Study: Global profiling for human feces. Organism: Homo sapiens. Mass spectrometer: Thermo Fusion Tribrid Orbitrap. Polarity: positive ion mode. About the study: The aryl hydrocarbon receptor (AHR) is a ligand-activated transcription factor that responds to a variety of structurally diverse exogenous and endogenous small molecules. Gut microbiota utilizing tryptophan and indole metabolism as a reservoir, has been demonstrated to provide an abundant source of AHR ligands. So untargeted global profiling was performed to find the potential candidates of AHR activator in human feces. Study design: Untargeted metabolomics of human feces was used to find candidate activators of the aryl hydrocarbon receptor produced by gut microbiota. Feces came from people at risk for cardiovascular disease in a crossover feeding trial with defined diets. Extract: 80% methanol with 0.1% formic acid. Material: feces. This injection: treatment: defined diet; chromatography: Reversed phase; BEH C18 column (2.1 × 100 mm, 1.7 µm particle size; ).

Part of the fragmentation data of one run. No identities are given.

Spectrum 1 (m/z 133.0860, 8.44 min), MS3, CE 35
MAJOR, > 25 %: m/z 89.0595 91.4526 54.6358 67.7871 115.8998 64.8313 80.6449 130.1590 98.5288 71.7539 89.2193 125.4222 78.0258 97.7189 97.1742 79.7811 71.5017 70.3916 123.5848 65.4622 72.0366

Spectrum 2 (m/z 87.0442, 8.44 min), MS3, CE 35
MAJOR, > 25 %: m/z 62.6371 51.5220 71.8532 57.4980 68.7191 62.7575 69.6791 55.0666 65.4852 76.0445 68.1988 67.9473 67.6020 55.2063 66.4108 70.2598 85.4016

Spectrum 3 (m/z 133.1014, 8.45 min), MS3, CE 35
MAJOR, > 25 %: m/z 105.0705 133.1018 91.0544

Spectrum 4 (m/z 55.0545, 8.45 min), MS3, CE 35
MAJOR, > 25 %: m/z 51.7016 50.7938 52.0300

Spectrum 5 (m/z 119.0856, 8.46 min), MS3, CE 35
MAJOR, > 25 %: m/z 91.0548 119.0858 53.1769

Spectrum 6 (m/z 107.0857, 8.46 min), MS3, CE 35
MAJOR, > 25 %: m/z 104.8655 66.2425 91.5684 102.0484 71.9530 64.8728 96.3132 59.2008 55.4250 83.2766 62.4538 97.8061 57.1536 68.4364 67.8048 56.0133 62.1646 59.8675

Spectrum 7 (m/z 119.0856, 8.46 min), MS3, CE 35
MAJOR, > 25 %: m/z 91.0543 119.0857 63.6984 61.4240

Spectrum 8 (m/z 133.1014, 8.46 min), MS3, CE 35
MAJOR, > 25 %: m/z 105.0699 110.6860 91.3638

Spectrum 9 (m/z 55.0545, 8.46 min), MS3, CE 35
MAJOR, > 25 %: m/z 50.7303

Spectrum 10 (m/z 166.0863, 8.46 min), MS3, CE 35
MAJOR, > 25 %: m/z 96.0809 124.0757
MODERATE, 5–25 %: m/z 106.0653 107.0729 120.0815 166.0868 122.0963
MINOR, ≤ 5 %: m/z 148.1681 121.0894 93.0573 148.0753 79.0542

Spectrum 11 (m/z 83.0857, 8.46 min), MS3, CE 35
MAJOR, > 25 %: m/z 55.0547 50.3491 61.1636

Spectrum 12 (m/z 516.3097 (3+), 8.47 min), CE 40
MAJOR, > 25 %: m/z 89.0599 133.0860 87.0443
MODERATE, 5–25 %: m/z 73.0286 95.0493 111.0443 99.0441 177.1119
MINOR, ≤ 5 %: m/z 137.0596 81.0337 113.0600 155.0703 83.0496 90.0633 69.0337 131.0703 73.0651

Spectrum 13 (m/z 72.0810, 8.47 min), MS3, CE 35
MAJOR, > 25 %: m/z 72.0809 57.0576
MODERATE, 5–25 %: m/z 70.0658 55.0545 56.0497 59.9585

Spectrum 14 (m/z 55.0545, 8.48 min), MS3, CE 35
MAJOR, > 25 %: m/z 52.0080

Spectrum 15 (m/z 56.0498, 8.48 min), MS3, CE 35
MAJOR, > 25 %: m/z 56.0498

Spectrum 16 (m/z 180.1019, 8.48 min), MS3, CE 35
MAJOR, > 25 %: m/z 120.0809 121.0887 180.1019 138.0912
MODERATE, 5–25 %: m/z 110.0965 162.0914 134.0969 107.0728 136.1118 178.2903 135.1044
MINOR, ≤ 5 %: m/z 106.0654 108.0807 148.1837 79.0546 95.0729 93.0698

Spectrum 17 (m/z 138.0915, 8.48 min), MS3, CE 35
MAJOR, > 25 %: m/z 110.0968 95.0736 77.0392 50.7227 92.9218
MODERATE, 5–25 %: m/z 68.5067 60.0692 93.1689 92.0077

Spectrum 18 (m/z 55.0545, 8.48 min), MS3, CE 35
MAJOR, > 25 %: m/z 50.9982 52.8059 53.4586

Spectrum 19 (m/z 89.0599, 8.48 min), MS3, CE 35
MAJOR, > 25 %: m/z 74.6895 75.6520 80.2786 72.6192 74.2188

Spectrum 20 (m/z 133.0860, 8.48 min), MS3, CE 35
MAJOR, > 25 %: m/z 89.0598 123.2121 86.4099 91.5149

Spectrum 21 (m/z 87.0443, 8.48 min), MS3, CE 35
MAJOR, > 25 %: m/z 87.0441 50.9247

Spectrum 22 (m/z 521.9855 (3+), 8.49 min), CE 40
MAJOR, > 25 %: m/z 89.0600 133.0861 87.0443
MODERATE, 5–25 %: m/z 73.0287 95.0494 111.0442 177.1124
MINOR, ≤ 5 %: m/z 178.2811 99.0444 81.0338 137.0600 113.0600 90.0632 73.0648 69.0338 131.0706 195.1235

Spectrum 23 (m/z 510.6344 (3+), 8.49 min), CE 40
MAJOR, > 25 %: m/z 89.0600 133.0862
MODERATE, 5–25 %: m/z 87.0444 73.0287 95.0493 177.1123 111.0445
MINOR, ≤ 5 %: m/z 99.0443 137.0599 113.0598 81.0338 69.0339 155.0706 131.0709 83.0495

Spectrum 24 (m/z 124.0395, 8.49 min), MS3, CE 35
MAJOR, > 25 %: m/z 124.0395 80.0495 78.0342
MODERATE, 5–25 %: m/z 96.0447 52.6675 78.5901 114.9244
MINOR, ≤ 5 %: m/z 85.7463 89.2264

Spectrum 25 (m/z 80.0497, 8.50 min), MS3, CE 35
MAJOR, > 25 %: m/z 80.0497
MODERATE, 5–25 %: m/z 53.0389
MINOR, ≤ 5 %: m/z 61.4150 61.8296 64.6925

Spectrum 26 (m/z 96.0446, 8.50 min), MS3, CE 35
MAJOR, > 25 %: m/z 96.0445
MODERATE, 5–25 %: m/z 78.0345 68.0503
MINOR, ≤ 5 %: m/z 62.9903 56.1195

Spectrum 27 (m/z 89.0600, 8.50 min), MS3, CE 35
MAJOR, > 25 %: m/z 70.4338 65.0262 70.7837 76.4091 73.0318 83.1217 84.8279 75.1960

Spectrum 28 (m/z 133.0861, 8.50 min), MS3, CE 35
MAJOR, > 25 %: m/z 89.0593 111.4381

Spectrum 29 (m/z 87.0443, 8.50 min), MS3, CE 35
MAJOR, > 25 %: m/z 66.7529 56.9748 61.3739 50.4817 80.6587 53.5282 52.8707 60.0903 57.4385 59.2504 58.7848 78.9731 55.0105 79.6330 74.8336 78.9322 73.7305 65.3659 78.1563 56.3332 51.1635 52.9411

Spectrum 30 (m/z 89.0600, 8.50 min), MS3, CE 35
MAJOR, > 25 %: m/z 67.7236 82.5996
